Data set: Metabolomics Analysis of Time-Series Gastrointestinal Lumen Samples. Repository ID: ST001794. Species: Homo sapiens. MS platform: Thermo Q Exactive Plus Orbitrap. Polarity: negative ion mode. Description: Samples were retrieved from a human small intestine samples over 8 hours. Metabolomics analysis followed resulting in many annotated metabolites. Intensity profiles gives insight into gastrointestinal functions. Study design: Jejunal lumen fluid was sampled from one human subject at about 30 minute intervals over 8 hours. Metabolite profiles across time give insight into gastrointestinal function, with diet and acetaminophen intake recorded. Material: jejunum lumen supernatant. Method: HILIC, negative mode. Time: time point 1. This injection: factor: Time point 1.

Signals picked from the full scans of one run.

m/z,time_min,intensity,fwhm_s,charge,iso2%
91.0576,9.47,3.8e5,2,-,-
132.0286,9.47,3.2e5,3,-,-
89.0228,9.48,3.1e5,2,-,-
255.0068,9.48,2.5e5,10,1,2
135.0771,9.48,6.0e4,2,-,-
135.0416,9.48,5.6e4,9,-,-
232.9305,9.49,2.7e5,11,-,-
275.9759,9.49,2.4e5,10,1,-
295.0658,9.49,1.9e5,32,-,-
133.0126,9.49,1.7e5,3,1,-
196.8931,9.49,1.2e5,8,1,-
237.8964,9.49,1.1e5,6,-,-
412.8808,9.49,8.3e4,5,-,-
233.9287,9.49,7.7e4,10,-,-
374.9653,9.49,7.1e4,8,-,-
434.8626,9.49,6.2e4,6,-,-
292.9224,9.49,5.4e4,5,-,-
143.9503,9.49,5.3e4,10,-,-
352.9835,9.49,5.3e4,8,-,-
176.9344,9.49,4.0e5,6,-,-
216.9271,9.49,2.9e5,8,-,-
314.9043,9.49,2.3e5,6,-,-
147.0283,9.49,2.2e5,3,-,-
233.0247,9.49,1.7e5,6,1,-
229.9360,9.49,1.4e5,11,-,-
336.8861,9.49,1.3e5,7,-,-
75.0071,9.49,1.0e5,4,-,-
116.0238,9.49,8.6e4,47,-,-
188.9401,9.49,8.5e4,10,1,-
451.0633,9.49,6.8e4,5,1,-
198.9165,9.50,1.0e5,8,-,-
112.9840,9.50,4.2e5,1,-,-
100.9320,9.51,6.7e4,8,-,-
246.0720,9.51,5.5e4,3,-,-
91.0576,9.52,3.4e5,1,-,-
284.9148,9.52,5.3e4,8,-,-
89.0228,9.54,3.4e5,4,-,-
303.1298,9.54,5.1e4,2,-,-
133.0126,9.54,1.6e5,1,-,-
362.8741,9.54,1.1e5,27,1,-
